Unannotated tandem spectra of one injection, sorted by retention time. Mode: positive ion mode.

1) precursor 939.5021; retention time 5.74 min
507.221 4
506.213 14
485.236 4
484.233 6
459.231 4
458.224 27
457.219 100
417.230 5
212.100 4
211.098 37
198.120 10
197.118 78
196.112 8
183.102 30

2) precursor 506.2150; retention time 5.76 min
506.211 100
236.143 24
235.133 53
221.120 6
220.107 7
212.099 7
211.136 13
211.098 30
210.091 6
198.117 9
197.118 59
184.102 10
183.100 13
120.079 7

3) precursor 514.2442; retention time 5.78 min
276.157 4
275.146 16
274.143 100
256.132 5
242.112 13
241.107 82
240.102 7
200.100 8
199.097 53
198.091 5
164.070 24
159.066 4
148.076 6
146.060 15

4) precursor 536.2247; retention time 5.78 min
536.225 100
298.142 46
282.149 13
281.100 11
264.091 12
263.090 59
263.064 21
250.156 46
249.149 99
248.142 26
243.106 11
235.134 10
234.128 17
183.105 39

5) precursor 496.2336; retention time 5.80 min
226.116 10
225.112 100
224.107 8
184.087 8
183.102 35
182.095 3

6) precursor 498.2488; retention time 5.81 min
226.116 14
225.113 100
224.106 7
184.087 9
183.102 37
182.096 3

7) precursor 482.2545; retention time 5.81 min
482.254 51
467.232 4
277.182 3
276.174 3
212.138 17
211.133 100
210.126 10
198.122 12
197.118 95
196.112 13
109.065 3

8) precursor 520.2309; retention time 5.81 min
520.231 100
251.128 7
250.120 4
236.142 11
235.133 34
234.126 17
231.082 7
226.115 12
225.112 18
220.109 6
198.124 5
197.118 20
183.103 17
147.045 3

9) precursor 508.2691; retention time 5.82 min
508.269 100
268.131 5
237.143 7
236.140 46
235.133 90
234.127 9
220.111 5

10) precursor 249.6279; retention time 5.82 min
226.120 8
225.111 34
184.110 27
183.102 100
182.095 27
169.089 8
167.078 5
166.078 25
165.074 5
163.063 12
156.092 13
146.061 14
139.040 5
118.064 7

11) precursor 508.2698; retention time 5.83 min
508.269 93
268.131 5
237.144 8
236.140 53
235.133 100
234.127 10
220.110 6

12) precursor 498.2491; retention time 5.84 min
226.117 14
225.113 100
224.106 10
197.118 3
184.087 12
183.102 35
182.095 5

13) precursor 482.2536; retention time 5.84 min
482.254 53
467.226 4
212.137 11
211.134 76
211.097 4
210.127 5
198.121 11
197.118 100
196.112 9
183.104 8
182.095 3

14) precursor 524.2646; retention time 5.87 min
524.266 49
398.196 8
274.139 3
252.131 5
251.129 36
250.122 4
237.144 5
236.140 36
235.134 100
234.128 8
220.109 8
211.134 13
197.120 6
183.103 4

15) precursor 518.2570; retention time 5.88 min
516.340 11
484.263 6
440.281 10
329.195 6
235.133 11
225.110 7
212.138 40
211.133 95
198.119 17
197.118 100
196.110 14
184.108 7
184.072 11
183.101 31

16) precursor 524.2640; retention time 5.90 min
524.264 54
398.198 6
274.141 4
268.132 4
253.140 3
252.128 6
251.127 39
237.143 4
236.140 44
235.134 100
234.127 10
220.111 9
211.135 5
150.059 3

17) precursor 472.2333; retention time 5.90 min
199.097 3
197.118 19
184.106 11
183.102 100
182.097 7

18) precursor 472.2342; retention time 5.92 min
199.097 5
197.118 16
184.105 14
184.073 4
183.102 100
182.097 7

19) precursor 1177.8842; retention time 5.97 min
786.595 5
785.592 11
376.292 4
375.288 15
358.281 24
357.278 100
339.268 6

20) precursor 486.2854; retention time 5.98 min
486.285 41
212.137 8
211.133 53
210.127 5
198.121 14
197.118 100
196.112 16

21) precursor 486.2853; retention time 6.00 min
486.285 31
484.269 9
212.138 12
211.133 60
210.127 5
198.122 14
197.118 100
196.111 15

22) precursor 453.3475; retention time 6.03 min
453.347 88
356.239 3
355.235 8
227.153 4
213.138 4
212.132 4
187.121 5
183.102 100
182.098 8

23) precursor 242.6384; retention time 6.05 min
212.140 3
211.134 8
198.122 16
197.118 100
196.111 11
183.102 3
182.094 4
163.062 4

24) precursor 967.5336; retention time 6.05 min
486.276 5
485.273 31
484.269 100
483.263 8
212.137 8
211.133 55
210.127 5

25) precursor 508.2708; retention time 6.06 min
508.270 83
506.250 12
268.131 5
237.146 7
237.114 4
236.140 45
235.133 100
234.128 9
233.059 7
221.116 3
220.109 6
211.134 25
183.104 3

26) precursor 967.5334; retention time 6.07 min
486.277 5
485.273 29
484.270 100
483.263 10
212.138 8
211.133 61
210.128 7
197.119 3

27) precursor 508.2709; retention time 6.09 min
508.270 90
268.130 5
237.142 5
236.140 55
235.133 100
234.128 8
220.109 7
211.135 4

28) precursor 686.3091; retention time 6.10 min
622.023 9
414.176 9
413.172 11
393.174 5
367.164 5
211.138 5
209.083 53
208.072 8
205.096 16
189.071 15
188.070 100
183.103 33
159.090 21
147.065 10

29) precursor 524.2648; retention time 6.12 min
524.264 44
426.191 11
399.200 11
398.196 38
397.191 3
268.131 6
251.129 5
237.145 12
236.140 57
235.134 100
234.127 10
220.111 6

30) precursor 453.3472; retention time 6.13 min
279.230 5
183.102 49
182.095 7
176.125 12
175.123 100
173.132 3
109.102 5
95.086 5

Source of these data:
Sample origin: Mus musculus
Acquired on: impact
Study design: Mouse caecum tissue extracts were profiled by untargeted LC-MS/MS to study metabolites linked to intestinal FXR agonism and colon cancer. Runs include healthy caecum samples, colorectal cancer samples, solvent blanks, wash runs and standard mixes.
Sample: material: caecum tissue; extract: methanol-water (1:1); method: C18 RP-UHPLC, Bruker Maxis Impact, positive ESI; health: healthy
Project: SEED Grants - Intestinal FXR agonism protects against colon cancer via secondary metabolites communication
